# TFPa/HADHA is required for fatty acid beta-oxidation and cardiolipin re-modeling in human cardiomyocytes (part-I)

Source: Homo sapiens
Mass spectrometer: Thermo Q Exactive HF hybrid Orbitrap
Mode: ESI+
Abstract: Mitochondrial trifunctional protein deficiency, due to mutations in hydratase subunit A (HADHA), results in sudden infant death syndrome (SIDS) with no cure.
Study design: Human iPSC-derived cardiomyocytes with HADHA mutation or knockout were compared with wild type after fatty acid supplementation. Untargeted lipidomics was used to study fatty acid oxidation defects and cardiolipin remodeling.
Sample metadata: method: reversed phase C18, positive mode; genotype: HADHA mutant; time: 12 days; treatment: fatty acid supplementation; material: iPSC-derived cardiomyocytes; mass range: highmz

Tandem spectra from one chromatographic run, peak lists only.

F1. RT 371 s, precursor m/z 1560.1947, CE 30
peakList = [
    (86.096, 7),
    (184.073, 100),
    (304.199, 4),
    (814.630, 20)
]

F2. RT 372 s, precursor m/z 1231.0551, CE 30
peakList = [
    (73.879, 4),
    (81.902, 4),
    (188.241, 4),
    (304.188, 4),
    (304.223, 14),
    (588.533, 100),
    (665.511, 92),
    (686.148, 4),
    (710.687, 6)
]

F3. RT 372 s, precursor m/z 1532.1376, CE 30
peakList = [
    (81.070, 19),
    (95.086, 46),
    (107.085, 24),
    (120.966, 19),
    (164.009, 18),
    (184.073, 100),
    (294.315, 17),
    (304.210, 69),
    (387.291, 97),
    (391.320, 68),
    (392.292, 20),
    (712.373, 17),
    (776.548, 20),
    (778.604, 15)
]

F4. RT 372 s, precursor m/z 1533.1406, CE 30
peakList = [
    (81.070, 18),
    (93.070, 15),
    (120.966, 18),
    (184.074, 100),
    (304.195, 50),
    (364.262, 17),
    (387.288, 98),
    (388.293, 27),
    (391.321, 79),
    (392.292, 28),
    (637.547, 19),
    (717.337, 15),
    (777.559, 16),
    (779.596, 17)
]

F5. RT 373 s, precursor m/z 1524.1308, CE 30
peakList = [
    (81.070, 18),
    (95.085, 22),
    (120.966, 41),
    (164.008, 56),
    (387.289, 47),
    (391.320, 17),
    (392.292, 24),
    (605.550, 100),
    (629.546, 36),
    (768.549, 23),
    (769.557, 29),
    (770.551, 19),
    (777.557, 23),
    (778.569, 21)
]

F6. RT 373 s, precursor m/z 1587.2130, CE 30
peakList = [
    (86.097, 8),
    (184.073, 100),
    (185.077, 4),
    (304.224, 4),
    (406.934, 2),
    (421.324, 2),
    (565.965, 2),
    (596.997, 2),
    (840.639, 13),
    (841.654, 17),
    (1216.179, 2)
]

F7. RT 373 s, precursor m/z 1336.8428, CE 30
peakList = [
    (226.068, 3),
    (304.191, 5),
    (321.768, 2),
    (969.699, 9),
    (970.703, 17),
    (971.708, 25),
    (1133.758, 4),
    (1336.844, 100)
]

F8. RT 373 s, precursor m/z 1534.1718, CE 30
peakList = [
    (81.070, 4),
    (86.096, 9),
    (93.070, 3),
    (95.085, 6),
    (125.000, 3),
    (184.073, 100),
    (304.209, 10),
    (364.261, 10),
    (390.276, 9),
    (391.321, 42),
    (639.574, 3),
    (712.781, 3),
    (780.598, 3),
    (788.616, 33)
]

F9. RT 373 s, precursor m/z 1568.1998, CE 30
peakList = [
    (79.636, 2),
    (86.096, 9),
    (125.000, 3),
    (184.074, 100),
    (185.076, 8),
    (304.215, 13),
    (321.303, 2),
    (605.542, 8),
    (606.549, 8),
    (681.581, 7),
    (682.583, 8),
    (712.989, 2),
    (814.629, 4),
    (815.619, 3)
]

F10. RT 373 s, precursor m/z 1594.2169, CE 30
peakList = [
    (79.823, 2),
    (86.096, 9),
    (98.484, 2),
    (180.491, 2),
    (184.074, 100),
    (185.077, 10),
    (291.474, 2),
    (304.197, 5),
    (304.231, 4),
    (316.310, 2),
    (338.441, 2),
    (380.633, 2),
    (840.643, 11),
    (841.641, 11)
]

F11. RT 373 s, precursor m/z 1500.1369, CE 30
peakList = [
    (81.070, 10),
    (83.086, 6),
    (93.070, 4),
    (95.086, 11),
    (97.102, 4),
    (109.101, 6),
    (121.101, 6),
    (135.117, 4),
    (266.285, 4),
    (364.261, 18),
    (391.321, 50),
    (605.551, 100),
    (613.555, 7),
    (754.570, 5)
]

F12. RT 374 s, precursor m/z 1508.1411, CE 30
peakList = [
    (79.054, 5),
    (81.070, 12),
    (93.070, 9),
    (95.086, 12),
    (107.086, 6),
    (109.101, 5),
    (121.101, 6),
    (184.073, 8),
    (266.284, 9),
    (279.268, 6),
    (364.261, 34),
    (391.321, 100),
    (613.556, 14),
    (754.575, 8)
]

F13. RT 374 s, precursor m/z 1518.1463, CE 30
peakList = [
    (81.070, 8),
    (83.086, 7),
    (95.086, 11),
    (97.101, 7),
    (109.101, 8),
    (111.117, 4),
    (121.101, 4),
    (123.117, 4),
    (135.117, 5),
    (184.074, 4),
    (265.253, 5),
    (605.551, 90),
    (631.567, 100),
    (772.582, 5)
]

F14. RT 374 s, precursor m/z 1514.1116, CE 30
peakList = [
    (81.070, 3),
    (83.086, 3),
    (85.391, 3),
    (95.086, 4),
    (120.966, 33),
    (164.008, 47),
    (184.073, 10),
    (304.207, 4),
    (605.550, 24),
    (627.532, 32),
    (725.510, 14),
    (768.551, 100)
]

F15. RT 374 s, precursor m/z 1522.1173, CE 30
peakList = [
    (81.070, 12),
    (95.086, 10),
    (120.966, 75),
    (164.008, 80),
    (184.074, 11),
    (304.195, 9),
    (493.268, 5),
    (605.550, 31),
    (627.534, 34),
    (635.538, 15),
    (725.510, 19),
    (733.519, 29),
    (768.552, 100),
    (776.555, 83)
]

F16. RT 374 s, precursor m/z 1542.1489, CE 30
peakList = [
    (81.070, 6),
    (86.097, 4),
    (95.086, 10),
    (120.966, 11),
    (164.008, 22),
    (184.074, 100),
    (304.199, 15),
    (369.337, 6),
    (605.549, 45),
    (655.567, 57),
    (769.547, 6),
    (788.615, 15),
    (795.566, 11),
    (796.575, 12)
]

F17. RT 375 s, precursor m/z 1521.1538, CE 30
peakList = [
    (81.070, 22),
    (95.086, 16),
    (97.101, 13),
    (184.074, 53),
    (304.224, 47),
    (605.548, 48),
    (606.553, 85),
    (607.561, 67),
    (608.558, 16),
    (631.563, 50),
    (632.567, 100),
    (633.573, 77),
    (634.579, 15),
    (712.501, 18)
]

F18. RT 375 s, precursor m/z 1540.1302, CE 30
peakList = [
    (120.966, 59),
    (153.476, 7),
    (164.009, 100),
    (184.073, 48),
    (304.204, 30),
    (323.066, 7),
    (358.781, 7),
    (605.548, 25),
    (627.531, 29),
    (631.562, 26),
    (653.546, 34),
    (725.508, 13),
    (768.556, 64),
    (794.565, 89)
]

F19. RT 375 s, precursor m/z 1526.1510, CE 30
peakList = [
    (81.070, 23),
    (83.085, 12),
    (93.070, 11),
    (95.086, 24),
    (97.101, 12),
    (109.101, 15),
    (121.101, 11),
    (184.073, 15),
    (364.261, 10),
    (390.277, 22),
    (391.321, 65),
    (605.551, 100),
    (631.567, 60),
    (639.569, 9)
]

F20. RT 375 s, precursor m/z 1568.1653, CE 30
peakList = [
    (81.070, 4),
    (94.978, 5),
    (109.102, 6),
    (129.753, 4),
    (184.074, 100),
    (216.010, 5),
    (304.225, 23),
    (395.358, 6),
    (605.553, 50),
    (655.566, 9),
    (681.582, 73),
    (712.539, 5),
    (822.623, 7),
    (869.283, 6)
]

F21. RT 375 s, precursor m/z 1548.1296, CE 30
peakList = [
    (95.085, 12),
    (103.813, 13),
    (120.966, 85),
    (164.009, 80),
    (184.074, 50),
    (304.194, 29),
    (304.234, 20),
    (627.528, 18),
    (653.549, 13),
    (759.525, 16),
    (768.550, 100),
    (776.555, 14),
    (794.565, 59),
    (802.570, 86)
]

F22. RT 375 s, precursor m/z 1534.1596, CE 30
peakList = [
    (79.054, 4),
    (81.070, 11),
    (93.070, 5),
    (95.085, 13),
    (109.101, 5),
    (121.101, 5),
    (184.073, 36),
    (304.212, 11),
    (364.261, 11),
    (390.278, 21),
    (391.321, 100),
    (613.553, 5),
    (711.110, 3),
    (788.613, 10)
]

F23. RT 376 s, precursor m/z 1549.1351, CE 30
peakList = [
    (95.085, 11),
    (120.966, 98),
    (159.211, 10),
    (164.008, 100),
    (184.073, 51),
    (304.227, 37),
    (375.394, 11),
    (529.411, 12),
    (712.587, 16),
    (768.547, 54),
    (769.548, 49),
    (802.571, 45),
    (803.570, 46),
    (877.518, 12)
]

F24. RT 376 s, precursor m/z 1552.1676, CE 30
peakList = [
    (81.070, 11),
    (93.069, 10),
    (95.085, 27),
    (120.966, 9),
    (121.101, 7),
    (135.117, 9),
    (164.008, 8),
    (184.073, 77),
    (304.198, 16),
    (390.276, 12),
    (391.322, 54),
    (631.565, 100),
    (656.564, 9),
    (798.531, 13)
]

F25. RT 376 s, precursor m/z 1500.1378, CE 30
peakList = [
    (81.070, 10),
    (83.086, 6),
    (93.070, 4),
    (95.086, 11),
    (97.101, 5),
    (109.101, 6),
    (121.101, 5),
    (184.073, 13),
    (363.290, 5),
    (364.262, 15),
    (391.320, 41),
    (605.550, 100),
    (613.560, 5),
    (746.581, 5)
]

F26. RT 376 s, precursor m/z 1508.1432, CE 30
peakList = [
    (81.070, 9),
    (93.070, 7),
    (107.086, 6),
    (121.101, 6),
    (184.074, 18),
    (266.283, 5),
    (304.211, 25),
    (363.290, 9),
    (364.262, 30),
    (391.322, 100),
    (439.017, 5),
    (613.554, 17),
    (712.310, 7),
    (754.570, 5)
]

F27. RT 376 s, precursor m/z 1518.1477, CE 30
peakList = [
    (71.086, 3),
    (81.070, 11),
    (83.086, 10),
    (95.086, 15),
    (97.101, 10),
    (109.101, 5),
    (135.117, 4),
    (184.074, 54),
    (304.199, 13),
    (571.955, 3),
    (605.551, 100),
    (631.567, 99),
    (712.682, 3),
    (772.615, 9)
]

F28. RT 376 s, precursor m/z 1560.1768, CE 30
peakList = [
    (81.070, 13),
    (95.085, 12),
    (115.950, 6),
    (121.101, 7),
    (184.073, 91),
    (304.193, 12),
    (304.232, 11),
    (360.326, 7),
    (390.276, 35),
    (391.321, 100),
    (573.863, 7),
    (605.735, 6),
    (639.572, 7),
    (780.571, 7)
]

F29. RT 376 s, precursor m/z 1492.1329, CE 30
peakList = [
    (83.085, 2),
    (95.085, 6),
    (97.101, 2),
    (109.101, 3),
    (184.074, 17),
    (304.207, 8),
    (605.551, 100),
    (746.591, 3)
]

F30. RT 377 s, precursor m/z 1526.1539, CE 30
peakList = [
    (81.070, 7),
    (83.085, 5),
    (95.086, 16),
    (180.621, 4),
    (183.797, 5),
    (184.073, 68),
    (304.203, 19),
    (390.277, 26),
    (391.320, 47),
    (605.549, 100),
    (631.564, 33),
    (648.426, 4),
    (746.612, 6),
    (982.679, 5)
]

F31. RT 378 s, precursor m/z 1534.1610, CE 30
peakList = [
    (81.070, 15),
    (127.355, 13),
    (138.248, 13),
    (184.074, 23),
    (304.199, 64),
    (310.555, 15),
    (363.290, 17),
    (390.276, 22),
    (391.321, 100),
    (392.326, 20),
    (484.572, 15),
    (638.992, 15),
    (650.021, 14)
]

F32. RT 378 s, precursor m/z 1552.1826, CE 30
peakList = [
    (86.096, 6),
    (184.073, 100),
    (197.719, 5),
    (245.958, 6),
    (285.813, 6),
    (304.213, 30),
    (306.375, 6),
    (390.276, 9),
    (391.319, 25),
    (631.566, 49),
    (710.890, 8),
    (772.612, 24)
]

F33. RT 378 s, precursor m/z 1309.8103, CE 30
peakList = [
    (101.910, 2),
    (104.009, 3),
    (132.987, 11),
    (160.982, 3),
    (172.035, 2),
    (250.946, 2),
    (276.178, 2),
    (304.206, 11),
    (336.067, 100),
    (710.716, 5),
    (834.665, 3),
    (996.730, 37),
    (1291.790, 11),
    (1309.807, 67)
]

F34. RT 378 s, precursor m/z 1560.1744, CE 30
peakList = [
    (81.070, 19),
    (90.575, 12),
    (130.306, 15),
    (184.074, 66),
    (304.212, 71),
    (315.272, 14),
    (390.277, 60),
    (391.321, 100),
    (392.326, 19),
    (393.158, 13),
    (1013.869, 16),
    (1100.633, 15)
]

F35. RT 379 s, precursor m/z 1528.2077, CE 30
peakList = [
    (86.097, 6),
    (103.610, 3),
    (103.913, 3),
    (167.683, 3),
    (184.073, 100),
    (304.210, 17),
    (307.466, 3),
    (354.645, 3),
    (359.185, 3),
    (631.568, 4),
    (710.708, 4),
    (748.624, 23),
    (1313.025, 3)
]

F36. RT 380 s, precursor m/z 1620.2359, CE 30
peakList = [
    (70.791, 2),
    (86.096, 12),
    (125.000, 3),
    (142.806, 2),
    (163.562, 2),
    (184.073, 100),
    (185.076, 5),
    (240.102, 2),
    (251.831, 2),
    (304.204, 12),
    (338.741, 2),
    (362.965, 2),
    (840.655, 7),
    (841.643, 10)
]

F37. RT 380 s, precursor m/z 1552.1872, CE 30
peakList = [
    (83.086, 3),
    (85.101, 3),
    (86.096, 10),
    (95.086, 11),
    (146.981, 4),
    (184.073, 100),
    (304.197, 10),
    (389.305, 22),
    (392.297, 8),
    (631.566, 46),
    (711.525, 3),
    (770.602, 4),
    (771.596, 9),
    (772.622, 24)
]

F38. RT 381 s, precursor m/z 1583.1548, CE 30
peakList = [
    (120.966, 38),
    (164.008, 37),
    (184.074, 30),
    (304.228, 8),
    (307.298, 7),
    (451.372, 5),
    (661.550, 7),
    (662.553, 5),
    (712.547, 5),
    (759.527, 27),
    (760.532, 24),
    (770.041, 5),
    (802.571, 100),
    (803.573, 90)
]

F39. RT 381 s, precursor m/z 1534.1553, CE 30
peakList = [
    (79.054, 19),
    (81.070, 15),
    (93.070, 14),
    (95.086, 14),
    (121.101, 17),
    (154.784, 12),
    (184.073, 43),
    (304.188, 17),
    (304.229, 27),
    (307.300, 14),
    (363.290, 21),
    (389.305, 100),
    (391.320, 35),
    (392.292, 61)
]

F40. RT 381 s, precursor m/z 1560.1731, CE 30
peakList = [
    (79.054, 7),
    (81.070, 12),
    (91.054, 7),
    (93.070, 10),
    (95.086, 11),
    (107.086, 6),
    (109.101, 6),
    (121.101, 8),
    (294.315, 11),
    (307.300, 6),
    (389.305, 100),
    (392.292, 40),
    (639.571, 14),
    (780.589, 7)
]

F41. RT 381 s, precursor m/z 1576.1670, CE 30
peakList = [
    (81.070, 9),
    (120.966, 9),
    (164.008, 9),
    (184.073, 33),
    (304.221, 39),
    (389.304, 53),
    (392.295, 11),
    (446.470, 8),
    (655.565, 100),
    (712.425, 13),
    (794.572, 8),
    (795.585, 11),
    (796.608, 12),
    (1057.179, 10)
]

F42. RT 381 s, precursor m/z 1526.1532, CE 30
peakList = [
    (83.656, 7),
    (95.086, 11),
    (107.085, 8),
    (153.472, 7),
    (184.074, 43),
    (304.206, 46),
    (389.305, 62),
    (392.293, 31),
    (605.550, 100),
    (631.561, 15),
    (683.778, 7),
    (712.939, 10),
    (1267.942, 8),
    (1364.915, 8)
]

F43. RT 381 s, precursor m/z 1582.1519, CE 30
peakList = [
    (81.070, 5),
    (89.171, 3),
    (120.966, 23),
    (145.998, 3),
    (164.008, 23),
    (184.074, 12),
    (304.203, 9),
    (304.242, 2),
    (307.300, 9),
    (491.253, 7),
    (639.567, 3),
    (661.555, 15),
    (759.528, 30),
    (802.572, 100)
]

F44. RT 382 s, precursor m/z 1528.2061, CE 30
peakList = [
    (86.097, 8),
    (125.000, 3),
    (184.073, 100),
    (304.214, 2),
    (606.552, 2),
    (748.621, 27)
]

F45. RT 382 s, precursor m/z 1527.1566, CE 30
peakList = [
    (95.086, 13),
    (109.102, 14),
    (121.101, 13),
    (184.074, 65),
    (304.219, 72),
    (389.305, 82),
    (390.309, 21),
    (392.291, 25),
    (605.551, 100),
    (606.551, 67),
    (631.564, 44),
    (632.572, 19),
    (713.482, 21),
    (713.608, 15)
]

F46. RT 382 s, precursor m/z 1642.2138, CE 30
peakList = [
    (86.097, 17),
    (146.982, 67),
    (304.205, 51),
    (579.403, 11),
    (658.571, 13),
    (679.562, 54),
    (680.568, 13),
    (710.846, 15),
    (768.858, 13),
    (803.553, 15),
    (804.560, 21),
    (862.622, 67),
    (863.640, 100),
    (1428.794, 11)
]

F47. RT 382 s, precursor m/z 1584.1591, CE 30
peakList = [
    (95.085, 6),
    (120.966, 38),
    (164.009, 36),
    (184.074, 29),
    (304.217, 28),
    (307.302, 7),
    (661.557, 6),
    (662.564, 6),
    (759.530, 23),
    (760.529, 22),
    (761.535, 18),
    (802.573, 68),
    (803.575, 100),
    (804.582, 56)
]

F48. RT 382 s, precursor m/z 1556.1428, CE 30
peakList = [
    (81.070, 7),
    (120.966, 26),
    (164.009, 15),
    (184.073, 100),
    (185.077, 8),
    (304.219, 44),
    (307.301, 14),
    (714.030, 8),
    (733.509, 14),
    (759.530, 15),
    (776.557, 38),
    (802.573, 68),
    (993.395, 7),
    (1531.438, 7)
]

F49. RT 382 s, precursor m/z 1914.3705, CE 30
peakList = [
    (252.270, 6),
    (264.269, 100),
    (265.272, 21),
    (282.280, 9),
    (304.193, 11),
    (304.233, 14),
    (389.305, 39),
    (392.292, 17),
    (530.603, 5),
    (630.618, 23),
    (631.622, 18),
    (713.187, 8),
    (1117.783, 7),
    (1210.778, 5)
]

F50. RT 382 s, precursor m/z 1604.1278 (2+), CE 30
peakList = [
    (85.892, 2),
    (90.903, 2),
    (94.861, 3),
    (124.559, 2),
    (167.980, 8),
    (184.073, 9),
    (304.208, 12),
    (409.069, 2),
    (429.507, 3),
    (632.846, 3),
    (781.508, 4),
    (824.553, 100),
    (1412.580, 3),
    (2376.276, 3)
]

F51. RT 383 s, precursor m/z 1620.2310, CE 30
peakList = [
    (86.097, 8),
    (125.000, 5),
    (184.073, 100),
    (185.077, 7),
    (304.192, 3),
    (840.650, 15),
    (841.652, 18)
]

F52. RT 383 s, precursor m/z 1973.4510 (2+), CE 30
peakList = [
    (120.966, 31),
    (164.008, 28),
    (184.073, 13),
    (304.199, 28),
    (491.248, 8),
    (661.552, 11),
    (712.238, 8),
    (759.525, 27),
    (760.527, 9),
    (802.571, 100),
    (803.575, 53),
    (804.577, 7),
    (824.544, 29),
    (825.553, 25)
]

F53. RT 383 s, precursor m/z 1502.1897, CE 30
peakList = [
    (93.024, 4),
    (109.453, 4),
    (184.073, 100),
    (304.219, 26),
    (712.255, 6),
    (748.628, 15),
    (1476.431, 6)
]

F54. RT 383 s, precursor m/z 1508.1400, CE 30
peakList = [
    (91.790, 10),
    (95.085, 10),
    (184.074, 11),
    (304.186, 24),
    (304.223, 34),
    (363.290, 100),
    (364.293, 25),
    (369.930, 13),
    (388.617, 10),
    (392.296, 36),
    (435.829, 12),
    (710.735, 16),
    (1386.706, 12)
]

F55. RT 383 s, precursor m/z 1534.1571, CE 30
peakList = [
    (79.054, 12),
    (81.070, 17),
    (93.070, 13),
    (95.086, 13),
    (107.085, 10),
    (109.102, 8),
    (121.101, 10),
    (135.117, 7),
    (294.316, 16),
    (307.299, 10),
    (363.290, 53),
    (389.305, 100),
    (392.292, 68),
    (639.571, 13)
]

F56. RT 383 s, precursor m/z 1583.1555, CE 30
peakList = [
    (79.054, 5),
    (81.070, 5),
    (120.966, 46),
    (145.998, 5),
    (164.008, 44),
    (184.073, 12),
    (304.211, 18),
    (307.299, 7),
    (661.546, 6),
    (712.626, 5),
    (759.528, 34),
    (760.531, 25),
    (802.571, 100),
    (803.576, 80)
]

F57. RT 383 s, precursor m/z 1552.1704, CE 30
peakList = [
    (79.054, 4),
    (81.070, 11),
    (93.070, 4),
    (95.085, 12),
    (109.101, 5),
    (184.073, 36),
    (304.221, 9),
    (389.305, 57),
    (392.293, 18),
    (631.566, 100),
    (639.567, 4),
    (657.577, 4),
    (771.606, 4),
    (772.607, 11)
]

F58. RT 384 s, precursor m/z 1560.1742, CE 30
peakList = [
    (79.054, 8),
    (81.070, 14),
    (91.054, 8),
    (93.070, 9),
    (95.086, 11),
    (107.086, 7),
    (121.101, 8),
    (294.316, 10),
    (389.305, 100),
    (390.308, 38),
    (392.292, 41),
    (393.296, 12),
    (639.572, 11),
    (640.575, 9)
]

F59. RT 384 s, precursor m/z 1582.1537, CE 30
peakList = [
    (79.054, 5),
    (81.070, 2),
    (89.171, 2),
    (120.966, 22),
    (145.998, 2),
    (164.008, 20),
    (184.073, 6),
    (304.222, 5),
    (307.298, 7),
    (491.254, 6),
    (661.550, 10),
    (759.532, 28),
    (802.572, 100)
]

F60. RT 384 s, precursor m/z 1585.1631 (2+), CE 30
peakList = [
    (97.437, 18),
    (97.446, 17),
    (146.077, 16),
    (158.713, 17),
    (164.009, 30),
    (171.480, 15),
    (184.074, 24),
    (304.231, 36),
    (448.176, 17),
    (761.545, 29),
    (802.573, 28),
    (803.573, 71),
    (804.572, 100),
    (1524.834, 18)
]

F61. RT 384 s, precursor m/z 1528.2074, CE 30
peakList = [
    (86.096, 9),
    (125.000, 2),
    (184.073, 100),
    (185.077, 5),
    (304.218, 9),
    (346.593, 2),
    (710.779, 2),
    (748.620, 9),
    (749.623, 12),
    (798.715, 2),
    (1394.015, 2)
]

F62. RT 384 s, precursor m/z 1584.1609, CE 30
peakList = [
    (107.539, 8),
    (120.966, 47),
    (164.008, 39),
    (194.968, 9),
    (263.187, 8),
    (304.201, 51),
    (342.326, 8),
    (641.561, 8),
    (759.521, 12),
    (760.529, 30),
    (802.568, 53),
    (803.574, 100),
    (804.585, 53),
    (1219.051, 9)
]

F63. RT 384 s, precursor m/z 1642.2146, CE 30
peakList = [
    (71.671, 13),
    (74.845, 14),
    (86.096, 22),
    (130.949, 14),
    (143.895, 14),
    (146.982, 62),
    (304.207, 74),
    (465.564, 14),
    (679.560, 28),
    (680.568, 27),
    (862.637, 94),
    (863.632, 100),
    (889.660, 14),
    (1047.229, 14)
]

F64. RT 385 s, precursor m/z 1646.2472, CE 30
peakList = [
    (74.061, 13),
    (119.823, 12),
    (132.789, 12),
    (184.073, 100),
    (206.869, 13),
    (296.673, 13),
    (304.203, 68),
    (304.240, 12),
    (355.934, 12),
    (1137.718, 15)
]

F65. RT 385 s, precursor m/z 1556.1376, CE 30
peakList = [
    (81.070, 9),
    (120.966, 38),
    (164.008, 47),
    (184.073, 55),
    (304.225, 42),
    (307.306, 9),
    (733.512, 12),
    (734.523, 13),
    (759.527, 18),
    (760.524, 12),
    (776.555, 48),
    (777.559, 50),
    (802.571, 100),
    (803.573, 91)
]

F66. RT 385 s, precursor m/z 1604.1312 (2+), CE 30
peakList = [
    (91.614, 3),
    (167.979, 15),
    (184.074, 3),
    (185.990, 4),
    (304.190, 10),
    (501.032, 3),
    (593.343, 3),
    (637.970, 3),
    (710.789, 4),
    (781.503, 5),
    (824.393, 4),
    (824.553, 100),
    (1139.510, 3),
    (1469.780, 3)
]

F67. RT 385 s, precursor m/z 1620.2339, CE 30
peakList = [
    (86.097, 4),
    (90.094, 4),
    (99.405, 4),
    (114.552, 4),
    (137.833, 4),
    (184.073, 100),
    (233.750, 4),
    (289.819, 4),
    (304.198, 18),
    (363.017, 4),
    (712.306, 5),
    (840.641, 5),
    (841.646, 7),
    (1066.401, 6)
]

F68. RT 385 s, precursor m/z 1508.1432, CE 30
peakList = [
    (176.916, 20),
    (206.631, 21),
    (264.126, 19),
    (304.222, 100),
    (304.668, 20),
    (318.414, 21),
    (363.289, 26),
    (392.292, 26)
]

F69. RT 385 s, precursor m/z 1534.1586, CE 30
peakList = [
    (81.070, 23),
    (83.085, 8),
    (93.070, 13),
    (95.085, 10),
    (105.069, 6),
    (107.086, 6),
    (121.101, 7),
    (135.117, 8),
    (304.200, 25),
    (363.289, 59),
    (389.305, 100),
    (392.293, 82),
    (613.550, 7),
    (639.573, 13)
]

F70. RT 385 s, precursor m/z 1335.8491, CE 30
peakList = [
    (226.066, 3),
    (246.187, 2),
    (304.210, 11),
    (710.723, 4),
    (808.650, 3),
    (970.719, 43),
    (1105.878, 2),
    (1132.754, 6),
    (1335.849, 100)
]

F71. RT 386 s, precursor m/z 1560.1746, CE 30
peakList = [
    (79.054, 3),
    (81.070, 8),
    (81.562, 4),
    (88.537, 4),
    (93.070, 3),
    (121.102, 4),
    (219.626, 3),
    (224.516, 3),
    (304.219, 18),
    (389.305, 100),
    (392.292, 33),
    (639.568, 19),
    (712.909, 5),
    (780.579, 7)
]

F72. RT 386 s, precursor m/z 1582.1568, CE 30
peakList = [
    (120.966, 24),
    (135.457, 17),
    (153.609, 12),
    (161.828, 13),
    (164.008, 49),
    (164.035, 13),
    (174.302, 13),
    (241.679, 12),
    (304.216, 55),
    (327.929, 12),
    (524.476, 14),
    (759.517, 22),
    (802.572, 100),
    (803.573, 94)
]

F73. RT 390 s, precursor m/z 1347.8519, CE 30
peakList = [
    (226.069, 6),
    (228.978, 2),
    (252.951, 2),
    (253.834, 2),
    (304.203, 8),
    (347.096, 2),
    (365.108, 3),
    (388.123, 6),
    (726.083, 2),
    (820.665, 8),
    (966.442, 2),
    (982.716, 70),
    (1144.766, 7),
    (1347.849, 100)
]

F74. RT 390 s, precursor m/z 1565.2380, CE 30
peakList = [
    (86.096, 42),
    (146.982, 31),
    (184.073, 39),
    (304.202, 28),
    (421.828, 6),
    (428.651, 5),
    (652.602, 100),
    (653.605, 67),
    (776.595, 63),
    (777.594, 51),
    (835.665, 91),
    (836.522, 6),
    (836.671, 97),
    (1129.335, 5)
]

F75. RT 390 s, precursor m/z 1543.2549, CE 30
peakList = [
    (86.097, 7),
    (125.000, 4),
    (184.073, 100),
    (185.077, 6),
    (304.213, 7),
    (813.688, 4),
    (814.690, 2)
]

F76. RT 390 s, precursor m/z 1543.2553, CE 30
peakList = [
    (86.096, 7),
    (125.000, 4),
    (184.073, 100),
    (813.685, 9)
]

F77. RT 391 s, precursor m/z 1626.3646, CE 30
peakList = [
    (86.096, 9),
    (125.000, 5),
    (184.073, 100),
    (185.077, 6),
    (813.682, 6),
    (814.690, 6)
]

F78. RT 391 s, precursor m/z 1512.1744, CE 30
peakList = [
    (85.101, 19),
    (184.073, 15),
    (304.195, 52),
    (339.286, 15),
    (367.320, 13),
    (445.943, 12),
    (472.306, 12),
    (592.828, 11),
    (641.586, 100),
    (695.105, 12),
    (713.623, 17),
    (842.666, 15),
    (1080.650, 13),
    (1375.761, 12)
]

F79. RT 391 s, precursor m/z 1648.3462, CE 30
peakList = [
    (71.073, 5),
    (86.096, 40),
    (92.848, 3),
    (146.982, 25),
    (184.073, 3),
    (198.088, 9),
    (304.215, 13),
    (652.600, 100),
    (653.603, 73),
    (712.975, 3),
    (776.593, 55),
    (777.597, 38),
    (835.667, 89),
    (836.669, 93)
]

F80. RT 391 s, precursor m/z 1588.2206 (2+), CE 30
peakList = [
    (86.096, 30),
    (146.981, 11),
    (184.073, 100),
    (389.763, 7),
    (404.339, 7),
    (545.071, 7),
    (652.597, 58),
    (653.598, 37),
    (776.587, 35),
    (777.592, 36),
    (835.664, 55),
    (836.663, 44),
    (1402.259, 6),
    (1573.129, 6)
]

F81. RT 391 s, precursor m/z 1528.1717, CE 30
peakList = [
    (81.070, 22),
    (83.086, 10),
    (85.101, 7),
    (93.070, 9),
    (95.086, 11),
    (97.101, 10),
    (109.101, 11),
    (121.101, 6),
    (304.211, 29),
    (339.290, 30),
    (340.288, 6),
    (392.294, 20),
    (657.581, 88),
    (658.584, 100)
]

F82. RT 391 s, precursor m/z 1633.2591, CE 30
peakList = [
    (86.096, 34),
    (145.799, 5),
    (146.982, 37),
    (184.073, 39),
    (304.200, 25),
    (652.598, 100),
    (653.603, 69),
    (776.598, 51),
    (777.594, 46),
    (779.209, 5),
    (835.669, 85),
    (836.669, 91),
    (937.371, 5),
    (1438.287, 6)
]

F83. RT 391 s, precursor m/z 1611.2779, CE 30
peakList = [
    (86.097, 7),
    (125.000, 3),
    (184.073, 100),
    (304.205, 3),
    (813.682, 7)
]

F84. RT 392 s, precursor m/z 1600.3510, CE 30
peakList = [
    (86.096, 11),
    (104.107, 2),
    (125.000, 6),
    (184.073, 100),
    (185.077, 6),
    (787.672, 3),
    (788.669, 3),
    (813.685, 2),
    (814.686, 2)
]

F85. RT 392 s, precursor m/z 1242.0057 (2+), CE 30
peakList = [
    (71.073, 5),
    (86.096, 26),
    (92.848, 3),
    (146.982, 24),
    (304.224, 10),
    (652.600, 95),
    (653.604, 31),
    (776.591, 72),
    (777.596, 31),
    (778.628, 3),
    (835.666, 100),
    (836.669, 40),
    (1648.346, 4),
    (1649.321, 4)
]

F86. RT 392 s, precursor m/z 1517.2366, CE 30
peakList = [
    (86.096, 7),
    (184.073, 100),
    (304.194, 4),
    (304.230, 3),
    (710.748, 2),
    (787.665, 3)
]

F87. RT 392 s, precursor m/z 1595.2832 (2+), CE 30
peakList = [
    (86.096, 11),
    (184.073, 100),
    (185.077, 3),
    (304.189, 4),
    (304.229, 5),
    (355.010, 2),
    (652.594, 9),
    (713.089, 3),
    (776.595, 3),
    (813.680, 11),
    (814.679, 2),
    (835.659, 3),
    (836.675, 3),
    (1687.144, 2)
]

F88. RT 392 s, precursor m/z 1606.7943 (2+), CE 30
peakList = [
    (86.096, 24),
    (146.982, 8),
    (184.073, 100),
    (304.189, 9),
    (304.228, 13),
    (626.578, 32),
    (652.601, 41),
    (653.602, 9),
    (750.576, 8),
    (776.595, 34),
    (777.594, 9),
    (809.651, 42),
    (835.665, 38),
    (836.673, 15)
]

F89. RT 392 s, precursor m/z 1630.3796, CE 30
peakList = [
    (71.073, 2),
    (86.096, 12),
    (104.107, 3),
    (125.000, 8),
    (184.073, 100),
    (185.077, 19),
    (186.078, 9),
    (304.209, 3),
    (814.684, 3),
    (815.686, 4),
    (816.689, 3),
    (835.666, 2)
]

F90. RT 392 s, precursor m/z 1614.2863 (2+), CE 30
peakList = [
    (86.097, 8),
    (125.000, 3),
    (184.073, 100),
    (185.077, 12),
    (186.078, 4),
    (304.214, 4),
    (814.686, 5),
    (815.689, 4)
]

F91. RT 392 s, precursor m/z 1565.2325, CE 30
peakList = [
    (86.097, 12),
    (92.848, 2),
    (104.497, 2),
    (146.982, 14),
    (184.073, 11),
    (304.195, 8),
    (652.601, 57),
    (776.592, 49),
    (809.647, 2),
    (835.666, 100),
    (940.463, 2),
    (1431.833, 2)
]
